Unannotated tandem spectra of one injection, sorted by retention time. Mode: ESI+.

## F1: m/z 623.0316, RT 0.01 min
168.0012:13,291.9315:12,333.9519:14,351.9622:13,393.9698:43,
413.9706:19,455.9833:18,456.9979:16,475.9852:20,477.9874:18,
506.2641:13,540.0029:80,558.0159:27,623.0329:100

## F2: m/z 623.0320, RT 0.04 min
263.9211:12,269.9326:16,288.9360:12,353.9514:13,373.9598:17,
393.9698:25,415.9667:16,455.9758:13,475.9876:22,477.9895:28,
540.0082:98,540.9960:12,558.0105:28,623.0312:100

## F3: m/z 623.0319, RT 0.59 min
291.9384:15,333.9408:14,353.9610:18,393.9691:22,413.9753:20,
416.9514:15,455.9818:20,457.9777:15,475.9920:22,477.9867:21,
540.0087:81,541.0121:15,558.0198:15,623.0312:100

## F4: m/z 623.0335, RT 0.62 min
290.0042:9,393.9817:11,413.9831:9,415.9790:14,455.9912:16,
456.9969:13,476.0016:10,477.9539:9,477.9908:30,478.9917:11,
493.9906:9,540.0035:59,558.0164:18,623.0304:100

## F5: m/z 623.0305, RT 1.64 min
271.9268:12,287.9647:11,290.9238:18,311.9528:11,393.9700:13,
413.9746:27,415.9789:16,455.9854:39,475.9951:30,477.9885:28,
540.0051:82,558.0205:13,619.0813:11,623.0320:100

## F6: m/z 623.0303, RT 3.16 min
186.9718:14,225.0900:17,291.9431:14,311.9620:19,329.1029:15,
331.9536:18,415.9776:19,416.7662:15,455.9876:22,475.9969:16,
477.9919:36,540.0056:70,558.0169:24,623.0337:100

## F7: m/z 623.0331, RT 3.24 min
254.9278:16,287.9615:15,294.1267:14,331.9513:27,405.2491:14,
455.9897:34,457.9809:14,471.6584:14,475.9886:38,477.9872:36,
540.0040:100,541.0143:20,558.0097:29,623.0299:62

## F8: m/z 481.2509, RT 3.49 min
116.0680:10,139.0381:17,140.0367:11,220.9381:11,240.1668:10,
252.1194:100,259.1278:12,296.0317:11,296.1299:11,300.1158:10,
308.0851:11,387.0537:13,390.1494:13,396.2314:14

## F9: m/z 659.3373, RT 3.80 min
120.0828:20,141.1018:37,169.0941:47,227.1009:29,228.1081:15,
229.1134:16,298.3210:13,317.1672:19,326.1715:17,344.1807:100,
345.1945:20,472.9498:15,492.2549:15,659.3376:23

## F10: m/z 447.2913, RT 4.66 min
107.0975:10,137.0909:12,167.0261:10,198.0112:10,202.1049:9,
209.8244:11,230.0889:12,259.1667:10,264.8748:10,271.0901:10,
343.8912:12,363.1378:12,445.2426:9,447.2935:100

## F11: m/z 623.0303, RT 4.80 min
331.9482:14,393.9662:31,396.9566:11,411.9677:12,455.9923:21,
458.9899:12,475.9881:30,477.9890:20,478.9877:11,494.0020:12,
540.0042:71,558.0154:20,559.0228:14,623.0329:100

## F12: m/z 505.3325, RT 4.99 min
111.0458:9,140.0697:10,215.1295:8,230.1024:8,230.9777:11,
239.1083:10,266.1280:10,306.9836:13,333.1783:9,341.2307:9,
364.0432:12,369.1922:10,413.2651:12,505.3330:100

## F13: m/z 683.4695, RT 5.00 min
86.0965:13,169.0151:14,174.1445:14,210.0314:14,246.9265:13,
246.9859:12,350.1395:12,353.2277:100,354.2339:32,375.2024:13,
403.1146:12,609.1157:13,622.0212:12,646.3809:13

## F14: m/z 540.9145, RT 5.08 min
153.0009:31,202.9520:15,210.0669:31,211.0703:13,352.9470:71,
353.9496:11,354.9465:59,355.9489:11,379.0331:100,380.0355:23,
381.0291:70,382.0323:22,538.9136:15,540.9140:41

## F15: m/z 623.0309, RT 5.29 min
125.9882:25,309.9518:25,331.9597:38,349.9695:23,393.9741:23,
413.9779:35,415.9637:32,455.9868:40,475.9966:54,477.9837:19,
540.0092:92,540.9987:20,558.0256:54,623.0302:100

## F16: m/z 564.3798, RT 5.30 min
120.9850:35,158.9088:41,160.9526:31,179.9985:27,184.0697:28,
229.9038:35,237.1394:25,251.1210:25,289.0591:25,322.1683:26,
381.1252:26,395.0461:31,505.1112:32,564.3738:100

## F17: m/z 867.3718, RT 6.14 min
166.0667:4,315.1388:3,330.9438:4,339.3318:4,401.7555:3,
437.1909:14,437.2590:4,452.9180:5,453.1668:100,454.1729:27,
455.1735:14,456.1656:3,627.3746:3,862.8139:3

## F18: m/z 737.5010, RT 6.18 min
157.1244:11,184.0694:12,194.8765:12,249.1619:11,264.1374:12,
318.2975:11,368.7119:12,371.1895:11,437.1935:58,438.1989:15,
460.2400:11,570.8938:10,600.9893:12,737.5039:100

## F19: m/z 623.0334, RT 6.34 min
272.9426:22,351.9624:25,361.2725:25,373.9592:28,455.9901:25,
475.9885:33,477.9879:56,478.9774:27,479.9797:21,540.0076:100,
541.0123:61,558.0119:41,621.2554:24,623.0307:90

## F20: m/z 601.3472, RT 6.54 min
104.1061:34,252.2688:28,280.1489:14,282.2784:100,283.2836:17,
300.2890:20,301.2917:19,322.2729:43,323.1588:61,324.1687:14,
483.2431:42,484.0427:15,542.3153:25,543.3314:14

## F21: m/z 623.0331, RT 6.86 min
198.8820:17,286.0890:15,291.9285:22,349.9818:15,393.9781:22,
411.9807:21,413.9778:18,415.9713:22,455.9821:20,475.9909:21,
477.9838:16,540.0060:75,558.0173:35,623.0316:100

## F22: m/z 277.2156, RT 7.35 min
80.0283:16,91.0576:10,107.0875:11,121.0273:16,148.0765:9,
149.0230:100,150.0244:13,163.0474:9,167.0312:8,184.0345:7,
195.0404:9,224.1291:11,231.8276:8,242.1582:7

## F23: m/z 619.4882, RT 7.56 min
257.2213:1,317.2072:2,319.2242:31,320.2294:5,321.2302:2,
323.2559:100,323.9115:1,324.2624:3,331.2329:1,331.9491:2,
341.2493:1,352.9631:1,540.0077:4,543.2152:1

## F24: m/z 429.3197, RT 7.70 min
109.1127:17,146.0951:12,168.9922:14,177.0557:14,236.1335:15,
285.2797:14,298.2668:14,309.1371:13,339.2176:37,340.2351:12,
361.2315:12,398.2968:13,410.3096:13,429.3177:100

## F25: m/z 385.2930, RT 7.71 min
154.0896:9,164.1435:10,168.0169:8,202.1136:11,211.1715:7,
219.2489:7,230.1150:8,237.1090:9,282.2793:7,300.2854:8,
324.3344:11,328.0848:7,334.3157:8,385.2909:100

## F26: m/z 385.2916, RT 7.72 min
81.0703:10,91.0558:8,148.1008:10,185.9515:10,208.1347:7,
211.1308:8,233.0309:10,252.2626:7,270.0700:10,324.2589:10,
324.3276:7,346.2545:8,383.3098:7,385.2925:100

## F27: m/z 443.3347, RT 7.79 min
104.1293:14,137.1352:12,138.0610:15,144.0813:12,150.1277:14,
175.9622:13,183.0678:15,213.1286:13,283.2603:19,340.3351:23,
341.3242:21,345.2382:11,440.4781:13,443.3347:100

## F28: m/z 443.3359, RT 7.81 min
96.0878:11,102.0924:12,109.1066:9,174.0874:10,181.1213:11,
202.1052:9,279.1620:13,283.2644:10,300.2925:9,341.1913:10,
351.2034:8,368.3320:8,369.3430:11,443.3340:100

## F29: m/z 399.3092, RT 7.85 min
86.0948:14,111.0544:14,136.0595:11,137.0863:14,173.0945:12,
184.0993:11,186.1006:10,206.0150:14,215.0540:14,247.2426:11,
283.2484:12,343.2162:11,397.2775:13,399.3057:100

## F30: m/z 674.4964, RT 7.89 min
109.1043:8,138.0421:9,184.0736:22,205.1114:7,264.1177:7,
274.1589:7,312.2023:7,321.2433:12,343.2246:13,346.2446:8,
376.2451:100,377.2475:25,489.3594:11,491.4706:7

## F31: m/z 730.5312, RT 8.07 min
91.9476:15,99.0762:13,125.1349:16,184.0748:100,299.3005:13,
308.2948:13,340.2036:13,361.1742:13,377.2263:32,401.2333:14,
589.5131:42,590.5181:33,591.5312:17,673.4271:22

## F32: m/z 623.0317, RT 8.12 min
249.0147:19,253.0809:19,264.2638:25,290.0060:21,377.2812:21,
393.9732:41,403.2828:19,413.9719:25,415.9839:20,483.4408:20,
508.3865:19,540.0034:54,558.0183:27,623.0312:100

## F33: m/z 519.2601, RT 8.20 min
95.0458:13,109.1000:13,134.0863:11,157.1144:12,182.1246:11,
191.7753:14,243.1798:11,246.9951:11,251.0511:11,266.1376:12,
325.1251:11,341.2012:10,345.1673:11,519.2616:100

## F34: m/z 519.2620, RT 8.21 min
71.0734:6,109.0981:5,118.0857:7,136.0629:7,162.0944:5,
191.1787:6,273.1823:5,307.1132:5,335.2427:6,363.1769:5,
405.3372:5,419.0505:6,463.8510:5,519.2582:100

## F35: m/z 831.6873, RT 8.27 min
104.1036:12,125.0058:12,157.1268:13,170.8861:13,184.0723:100,
185.0797:15,186.0732:20,282.2841:13,443.2937:13,575.5005:15,
576.5263:13,689.6472:17,690.6281:12,690.7160:12

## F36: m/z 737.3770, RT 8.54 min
120.9651:18,162.8318:12,164.0072:19,166.0897:13,184.0735:100,
186.0735:11,359.0280:12,380.3221:11,597.5010:11,599.5101:22,
600.5146:14,679.4169:91,680.4235:44,681.4225:23

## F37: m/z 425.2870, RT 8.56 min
104.1089:8,116.0125:6,142.9453:6,172.1400:5,189.0353:6,
202.1161:7,206.1547:6,223.0917:6,273.0048:7,283.2549:5,
301.1397:5,406.2420:6,423.2818:6,425.2872:100

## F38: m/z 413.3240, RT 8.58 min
102.0603:8,119.0835:8,131.0833:7,153.0529:20,160.0784:7,
172.0612:9,184.0747:7,190.0600:9,255.2165:10,270.2329:8,
295.2457:8,315.3147:10,327.0672:8,413.3199:100

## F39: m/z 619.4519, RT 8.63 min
115.0744:32,166.1254:52,173.1230:31,195.1708:43,211.0064:35,
233.1698:75,242.0344:32,264.2695:100,477.3573:48,477.9908:42,
478.3570:62,482.3249:31,587.3929:30,617.5115:35

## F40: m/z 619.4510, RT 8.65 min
87.0843:24,108.0851:41,117.0946:24,145.1401:27,152.8210:25,
200.8661:25,233.1736:41,234.9799:25,249.1652:25,264.2635:40,
325.2689:26,367.2639:26,477.1878:29,477.3546:100

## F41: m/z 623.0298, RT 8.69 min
117.0943:38,149.1284:34,247.9308:34,264.2711:53,349.9637:53,
391.9775:52,393.9691:35,477.9902:40,540.0092:100,558.0238:44,
618.9441:37,620.3688:44,621.3744:36,623.0305:88

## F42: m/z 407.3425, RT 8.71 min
82.0685:18,140.0651:12,144.0883:12,182.0854:24,184.0734:22,
190.0919:11,200.1512:13,208.1031:12,208.1318:15,250.1767:11,
264.2668:14,288.6839:10,306.6985:10,407.3422:100

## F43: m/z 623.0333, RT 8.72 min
93.0661:31,99.0782:32,108.0851:34,178.1178:31,184.0738:38,
351.8475:32,403.8059:32,455.9811:60,478.9993:43,540.0087:86,
557.6447:33,558.0176:48,558.0728:31,623.0291:100

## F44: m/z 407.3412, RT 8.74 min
86.0983:12,109.1000:13,149.0213:11,175.0481:11,182.0791:24,
183.0917:12,184.0715:25,202.1725:10,216.9381:11,222.1128:11,
261.1350:10,264.2726:20,405.3168:10,407.3424:100

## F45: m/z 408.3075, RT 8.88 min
79.0533:34,108.0417:24,124.9993:31,128.1437:23,150.0887:22,
182.0887:52,184.0711:100,184.9877:22,195.0901:23,196.0996:26,
264.2673:29,277.9969:24,314.2217:26,346.6873:26

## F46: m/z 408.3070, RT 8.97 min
71.9541:29,81.0164:29,95.0903:31,127.0185:35,139.0457:29,
168.0987:30,178.1185:97,179.1216:52,182.0875:37,184.0760:29,
186.8576:33,192.1345:44,236.1653:47,250.1778:100

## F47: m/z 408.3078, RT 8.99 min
122.0585:48,124.9613:47,137.9018:51,150.0847:51,178.1192:78,
184.0748:50,185.0739:47,195.1373:53,206.1513:47,222.1779:77,
248.1678:48,250.1792:100,261.1830:48,265.2692:88

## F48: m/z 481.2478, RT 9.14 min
105.0685:10,145.0984:8,160.0826:9,171.0813:10,182.0713:9,
182.0981:9,193.0938:9,275.0839:12,278.8096:9,310.3402:10,
350.1456:9,425.1901:9,425.2464:9,481.2451:100

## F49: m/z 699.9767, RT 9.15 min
117.0856:6,133.0916:6,153.1065:6,157.1022:6,175.1304:16,
177.1296:7,184.0737:100,186.1241:17,261.1642:6,352.1832:6,
488.3381:6,547.3561:6,563.5031:9,699.9841:6

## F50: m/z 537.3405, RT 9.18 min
165.0587:13,176.1044:14,185.0795:13,195.0615:23,254.1408:16,
255.1460:13,264.2688:100,265.2716:15,282.2783:48,299.2384:14,
425.2168:13,477.3141:13,535.3218:16,537.3381:51

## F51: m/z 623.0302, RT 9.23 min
239.0808:20,264.2657:52,267.1116:20,334.9696:22,340.1722:28,
373.4065:23,381.2896:19,391.2657:26,436.9758:22,558.0292:20,
604.6090:24,613.4312:21,620.4128:21,623.0364:100

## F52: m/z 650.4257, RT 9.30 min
145.0995:13,151.0728:12,184.0816:12,264.2690:100,265.2764:13,
304.1569:16,311.1777:13,344.1696:13,532.5245:12,568.4243:19,
590.4036:20,591.3986:24,614.6188:13,650.4296:18

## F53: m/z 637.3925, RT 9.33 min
125.0705:17,184.0801:15,193.0910:16,209.1079:17,210.0893:15,
210.9835:16,211.0967:100,229.1037:16,264.2654:35,266.2775:16,
463.2904:17,577.3751:16,635.3708:34,637.3948:52

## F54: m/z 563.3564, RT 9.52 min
190.1164:16,197.0789:16,216.1864:17,264.2648:23,282.2803:25,
310.3014:21,342.9885:16,392.2022:24,451.2178:17,480.9771:15,
503.3437:16,560.4211:26,561.5176:15,563.3517:100

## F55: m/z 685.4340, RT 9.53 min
144.0764:14,205.1086:18,210.1440:16,292.1765:14,295.2084:14,
307.1093:14,313.1690:16,352.2539:24,392.8087:14,412.3913:15,
544.4252:14,552.3315:14,589.5134:14,685.4301:100

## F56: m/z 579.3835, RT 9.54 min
87.0426:12,144.0764:14,222.0804:13,267.1312:13,398.3875:13,
475.2787:12,477.3308:13,527.5588:14,537.3084:100,538.3081:19,
539.3277:18,577.3781:62,577.5222:18,579.3870:77

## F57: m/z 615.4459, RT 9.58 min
138.0889:15,264.2722:12,278.2654:13,282.2822:12,313.2922:13,
341.2824:12,408.2680:15,425.7301:12,445.3264:13,488.4038:13,
572.9575:12,612.3882:13,612.6440:12,615.4436:100

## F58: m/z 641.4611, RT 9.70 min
216.1431:20,234.1451:31,235.1533:31,244.1329:21,262.1418:27,
265.2649:23,278.1390:44,280.1555:94,298.1624:50,317.1854:22,
335.1936:30,477.3168:100,478.3196:45,581.4330:20

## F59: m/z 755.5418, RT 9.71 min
117.0900:12,175.1348:13,184.0725:100,215.1471:12,233.1722:12,
235.1685:11,242.1919:10,273.1817:10,389.2622:14,413.2581:19,
492.2854:11,661.6089:14,751.4617:14,755.5312:26

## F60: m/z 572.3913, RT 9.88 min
149.0634:26,166.0611:28,177.0865:34,202.1204:29,219.1363:24,
223.1308:43,248.1254:51,266.1315:49,331.2434:34,332.2440:25,
461.2949:32,462.3007:41,512.3583:36,572.3896:100

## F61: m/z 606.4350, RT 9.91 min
189.1256:19,190.1198:19,217.1209:27,235.1328:19,258.1480:22,
276.1588:100,277.1597:18,304.1514:16,322.1634:70,336.1809:31,
364.1772:25,382.1872:18,434.2898:40,606.4386:20

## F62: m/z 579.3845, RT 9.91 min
93.0736:12,121.0985:13,131.0809:13,184.0745:14,185.1415:13,
193.0866:13,263.2560:14,274.2408:12,341.3002:13,391.1670:12,
467.2627:37,468.2641:16,577.3694:33,579.3861:100

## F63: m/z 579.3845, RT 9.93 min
158.0301:13,187.1512:15,193.0851:12,212.0615:12,242.2873:13,
264.2706:13,270.2328:12,413.2592:32,467.2642:29,469.2604:16,
476.3056:17,577.1085:13,577.3725:27,579.3826:100

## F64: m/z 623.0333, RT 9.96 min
252.2679:19,263.1273:20,264.2682:100,265.2704:39,278.1381:17,
282.2804:29,395.9712:20,415.9732:15,455.9910:21,477.9841:18,
540.0045:59,605.5963:18,621.4248:23,623.0327:52

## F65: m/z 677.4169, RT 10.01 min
156.1387:79,170.1561:24,200.1629:19,285.3228:14,321.3117:13,
322.3226:18,338.3405:34,339.3442:32,340.3452:16,535.4755:15,
674.4575:74,674.6056:14,675.4622:34,677.4199:100

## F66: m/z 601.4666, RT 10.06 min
111.1152:13,116.0748:15,127.1467:13,139.0391:13,152.1219:13,
239.0935:15,283.1215:13,417.2706:19,421.2528:28,457.3670:15,
465.2956:15,528.4411:13,599.4438:26,601.4664:100

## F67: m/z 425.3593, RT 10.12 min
86.0970:4,107.0871:3,125.1349:3,132.0982:3,135.1173:5,
229.0996:3,231.1803:3,234.1792:3,328.1433:4,331.3379:2,
377.9377:2,415.9514:2,421.4996:2,425.3596:100

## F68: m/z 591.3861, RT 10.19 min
193.0475:25,211.0604:15,212.0627:21,213.0743:48,310.3068:56,
327.3295:17,367.1330:19,479.2604:35,480.2670:19,481.2783:17,
531.3638:15,534.3890:16,589.4216:22,591.3865:100

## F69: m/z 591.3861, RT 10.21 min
137.0606:14,211.0601:46,213.0730:18,264.2676:15,304.1691:13,
309.3238:15,310.3116:39,419.2413:27,474.2932:14,479.2603:20,
531.3668:27,533.3772:17,588.5469:19,591.3871:100

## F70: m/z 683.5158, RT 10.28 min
251.0963:16,262.1415:22,288.1262:14,290.1409:27,306.1335:11,
308.1502:100,309.1517:19,322.1976:13,364.2030:12,494.3445:11,
519.3682:27,520.3729:11,626.4414:16,628.4555:11

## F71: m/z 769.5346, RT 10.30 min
87.0453:27,109.1062:18,119.0835:17,184.0687:24,270.1578:16,
317.2216:16,332.1413:21,361.2240:22,389.2057:28,390.2124:17,
421.2577:23,477.3109:18,675.6331:30,769.5347:100

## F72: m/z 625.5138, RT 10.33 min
82.0648:19,253.2703:22,264.1226:20,264.2647:93,282.2783:22,
413.9707:18,455.2020:25,456.2005:22,477.9819:22,511.2612:19,
540.0062:27,605.6080:20,622.0281:100,623.0368:61

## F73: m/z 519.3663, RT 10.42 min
120.0786:14,239.9305:13,295.1122:16,307.1102:55,363.1726:16,
364.1675:17,403.3555:12,407.2430:37,408.2423:17,463.3727:12,
517.3311:21,517.3869:14,517.4507:14,519.3658:100

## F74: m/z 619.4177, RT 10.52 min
264.2690:77,353.9599:30,362.3138:27,379.6988:25,457.0569:22,
477.9921:30,507.2919:35,517.4000:24,540.0058:33,579.5485:24,
608.1955:27,616.6469:24,617.4698:35,619.4149:100

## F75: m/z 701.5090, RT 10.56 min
109.1003:14,119.0860:31,157.1223:24,184.0734:100,244.1611:15,
365.1942:15,412.1861:15,563.5090:24,589.3862:21,607.3082:17,
630.4858:16,661.5462:16,699.4490:20,701.5101:64

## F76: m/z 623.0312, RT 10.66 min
264.2667:100,265.2722:32,271.9311:26,292.2933:28,393.9700:40,
463.2334:29,475.9865:32,477.9857:39,540.0064:56,558.0096:38,
619.3767:36,620.5941:42,621.3644:33,623.0320:46

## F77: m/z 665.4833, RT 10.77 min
264.2667:40,283.2600:21,316.1878:25,422.4069:20,455.2083:22,
492.3438:24,493.3266:20,523.4730:25,552.3535:34,553.3616:20,
661.4620:23,662.4913:100,663.4988:36,665.4874:64

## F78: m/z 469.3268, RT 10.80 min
147.0789:78,154.0570:72,165.0176:62,233.1638:46,235.1836:58,
245.2236:69,283.2643:100,296.9728:63,318.7902:60,330.7838:57,
336.7961:55,353.2575:78,423.4313:65,469.3240:62

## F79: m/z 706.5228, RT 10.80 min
83.0817:13,184.0732:78,186.0757:17,306.1305:31,334.1344:13,
379.2674:13,482.2715:21,552.3422:12,563.5107:27,605.5510:12,
646.4639:12,702.5222:25,704.5227:16,706.5223:100

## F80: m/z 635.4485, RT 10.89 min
132.1028:9,264.2675:26,402.2416:9,409.1721:9,411.1965:15,
447.2331:9,521.3147:32,522.3146:11,523.3232:29,524.3265:17,
568.8588:8,633.3485:8,633.4296:83,635.4485:100

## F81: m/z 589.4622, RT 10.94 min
114.0916:10,160.0864:12,210.1069:10,211.0964:10,278.2924:14,
307.2527:12,326.1986:11,355.2868:10,413.1392:10,516.3334:10,
544.4030:11,560.6492:10,562.2506:11,587.5509:100

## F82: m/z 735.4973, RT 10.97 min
164.0091:12,184.0736:39,239.0914:35,241.1138:9,266.1088:9,
430.2909:9,563.3469:10,591.5237:12,619.5205:11,675.4808:14,
676.4853:13,732.5347:11,733.4859:43,735.4999:100

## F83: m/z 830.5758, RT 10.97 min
87.0435:15,203.1291:13,235.1171:15,258.1627:16,261.1737:14,
283.9981:16,321.1021:17,334.1606:21,462.2512:13,770.5569:21,
773.5312:14,828.5535:13,828.8614:13,830.5756:100

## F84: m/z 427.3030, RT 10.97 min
98.1051:12,109.0711:15,110.0678:18,138.0935:12,149.1379:12,
185.8837:12,201.1282:14,230.2443:15,234.1153:13,311.3039:12,
324.3241:16,424.4800:15,425.1628:22,427.3008:100

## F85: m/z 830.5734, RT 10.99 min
87.0434:11,90.9759:12,116.0829:11,160.1134:11,189.0760:13,
203.1245:11,261.1700:13,319.2017:11,438.2393:12,559.3958:12,
658.4318:14,719.4495:18,828.5526:19,830.5722:100

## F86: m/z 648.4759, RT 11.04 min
149.0602:11,188.1072:10,193.0539:11,213.0742:16,252.2654:11,
264.2662:100,265.2676:23,282.2790:32,304.1516:10,322.1679:11,
341.1941:10,378.2306:11,491.3453:13,588.5316:12

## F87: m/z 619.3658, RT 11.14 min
81.0827:22,236.2308:18,253.2578:20,264.2663:58,264.3023:18,
291.1544:19,291.9283:22,333.9480:24,335.2680:17,363.3026:21,
455.1920:18,540.0069:62,612.9930:18,619.3703:100

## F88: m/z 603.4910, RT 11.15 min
80.0476:18,142.1116:19,175.1422:16,175.1738:23,207.1016:24,
305.2054:15,319.2312:22,321.2354:39,441.2229:16,557.5107:16,
586.0377:15,601.4807:16,601.5270:35,603.4970:100

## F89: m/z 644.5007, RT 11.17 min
130.8440:23,193.0532:33,195.0688:27,211.0566:51,212.0696:22,
213.0728:100,229.0662:23,231.0854:24,264.2675:83,282.2755:28,
391.2741:58,423.1955:27,535.3123:39,618.4115:24

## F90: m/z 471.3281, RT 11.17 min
96.9229:11,125.0966:13,132.0999:12,162.9985:13,214.0833:11,
231.2731:12,245.1048:10,297.8189:10,301.8150:13,309.0829:11,
371.2188:12,425.3311:13,469.3269:12,471.3287:100

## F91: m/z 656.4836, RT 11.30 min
197.0775:10,225.0790:19,261.1764:12,264.1191:20,282.2849:10,
283.1473:14,432.2395:18,500.4117:10,516.3585:13,544.3627:30,
546.3716:23,588.5354:13,600.4720:12,656.4840:100

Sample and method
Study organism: Homo sapiens
Mass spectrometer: maXis
Preparation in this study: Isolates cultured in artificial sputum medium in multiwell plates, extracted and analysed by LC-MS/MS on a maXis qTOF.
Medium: artificial sputum medium
Material: culture
Project: CF Strains ASM Media
